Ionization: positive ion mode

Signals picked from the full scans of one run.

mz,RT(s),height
384.929,42,1.5e2
170.069,42,1.3e2
414.891,42,1.1e2
644.865,42,9.1e1
527.883,42,7.3e1
110.002,43,7.9e2
223.991,43,4.6e2
182.965,43,3.5e2
129.040,43,3.3e2
140.963,43,3.2e2
640.888,43,3.2e2
641.882,43,2.7e2
638.888,43,2.7e2
200.976,43,2.6e2
671.842,43,2.4e2
669.841,43,2.4e2
243.023,43,2.3e2
670.843,43,2.0e2
382.934,43,1.9e2
672.838,43,1.8e2
225.992,43,1.8e2
268.951,43,1.6e2
151.039,43,1.4e2
184.964,43,1.3e2
127.027,43,1.2e2
114.990,43,1.1e2
415.883,43,9.6e1
702.798,43,9.5e1
244.023,43,9.4e1
701.800,43,9.3e1
526.906,43,8.3e1
524.903,43,8.1e1
412.929,43,7.4e1
555.862,43,7.0e1
130.044,43,6.7e1
441.881,43,6.7e1
147.053,43,6.6e1
525.910,43,6.5e1
612.892,43,6.3e1
112.008,43,3.2e2
254.946,43,2.7e2
413.888,43,2.0e2
642.877,43,1.9e2
224.997,43,1.6e2
231.931,43,1.2e2
112.971,43,1.1e2
383.934,43,1.1e2
444.839,43,1.0e2
202.975,43,1.0e2
299.906,43,9.9e1
700.801,43,9.5e1
255.949,43,8.3e1
270.949,43,7.8e1
273.976,43,7.2e1
256.947,43,6.8e1
131.040,43,6.2e1
111.011,44,3.0e2
128.022,44,2.1e2
643.865,44,1.1e2
183.965,44,1.0e2
320.870,46,8.7e2
351.825,46,3.4e2
694.676,46,8.5e1
542.734,47,5.7e2
458.774,47,5.1e2
274.879,47,2.5e2
526.764,47,2.4e2
294.852,47,9.8e1
190.917,47,8.8e1
290.848,47,2.4e3
206.884,48,1.5e3
122.925,48,9.7e2
208.888,48,4.8e2
124.925,48,2.0e2
808.544,48,1.1e2
792.566,48,9.0e1
972.485,48,6.2e1
622.641,48,1.3e2
204.874,49,2.7e2
185.035,50,9.0e2
104.103,50,6.1e2
175.121,50,3.6e2
171.019,50,1.2e2
296.075,50,9.1e1
166.920,50,8.5e1
105.113,50,9.5e1
134.048,50,9.0e1
348.781,50,6.8e1
130.047,51,5.6e2
258.113,51,1.5e2
305.140,51,1.0e2
446.763,51,6.8e1
148.058,51,6.1e2
147.078,51,4.4e2
102.056,51,1.6e2
174.896,51,1.3e2
310.831,51,1.0e2
214.063,51,8.7e1
104.072,52,1.9e2
215.022,52,1.3e2
219.031,52,2.1e2
249.040,53,8.9e1
455.121,53,9.4e2
263.018,54,6.6e2
490.183,55,4.1e2
148.062,55,4.0e2
116.070,55,3.8e2
489.199,55,1.8e2
134.053,55,6.7e1
543.135,55,9.8e2
335.068,55,4.4e2
276.122,55,4.1e2
127.040,55,3.4e2
705.190,55,3.2e2
145.052,55,1.9e2
505.180,55,1.9e2
123.058,55,1.5e2
163.062,55,1.3e2
685.247,55,1.1e2
867.257,55,1.1e2
458.191,55,1.1e2
348.072,56,9.3e2
325.117,56,6.7e2
289.097,56,1.5e2
219.102,56,1.1e2
332.142,56,7.1e1
174.080,56,6.2e1
279.050,56,7.8e1
261.044,56,7.4e1
293.071,56,6.7e1
1749.566,56,6.3e1
381.069,57,3.4e3
383.083,57,9.0e2
723.202,57,5.1e2
365.109,57,4.1e2
1065.318,57,2.6e2
381.549,57,1.7e2
1407.440,57,1.5e2
476.167,57,1.5e2
1578.491,57,6.3e1
382.082,57,1.1e3
118.087,57,3.2e2
461.210,57,1.2e2
797.138,58,1.0e2
1139.248,58,8.3e1
277.037,58,2.4e2
585.112,58,8.4e1
1543.363,58,6.7e1
1201.255,58,6.6e1
247.046,58,6.3e1
242.994,59,2.9e2
623.068,59,9.2e1
517.014,59,1.4e2
859.126,59,1.3e2
738.155,63,8.2e1
127.041,63,6.6e1
396.047,64,7.3e1
276.123,74,6.8e1
277.109,78,6.7e1
118.088,79,2.3e2
460.208,79,6.3e1
348.070,80,1.1e3
484.120,80,2.7e2
277.035,80,1.9e2
277.037,80,1.7e2
150.061,86,1.7e2
133.036,86,1.2e2
169.016,90,1.6e2
242.995,90,1.6e2
143.035,90,6.7e1
139.005,91,1.1e2
393.988,91,1.0e2
129.020,91,1.2e2
437.982,91,1.0e2
438.982,91,7.0e1
337.095,92,1.7e2
141.962,103,6.5e1
182.086,103,6.6e1
165.056,108,3.6e2
123.045,108,2.9e2
322.087,109,5.2e2
643.173,109,4.6e2
130.051,109,9.8e1
322.595,109,1.5e2
330.064,109,9.7e1
332.139,110,2.5e2
514.123,110,6.4e1
229.159,111,9.2e1
113.037,111,7.3e1
408.001,112,1.0e2
613.164,113,6.0e2
182.080,113,5.1e2
130.054,113,8.4e1
183.087,113,6.9e1
147.047,113,6.9e1
666.079,113,6.3e1
307.081,113,5.4e2
136.077,113,1.8e2
307.588,113,1.6e2
484.126,113,1.6e2
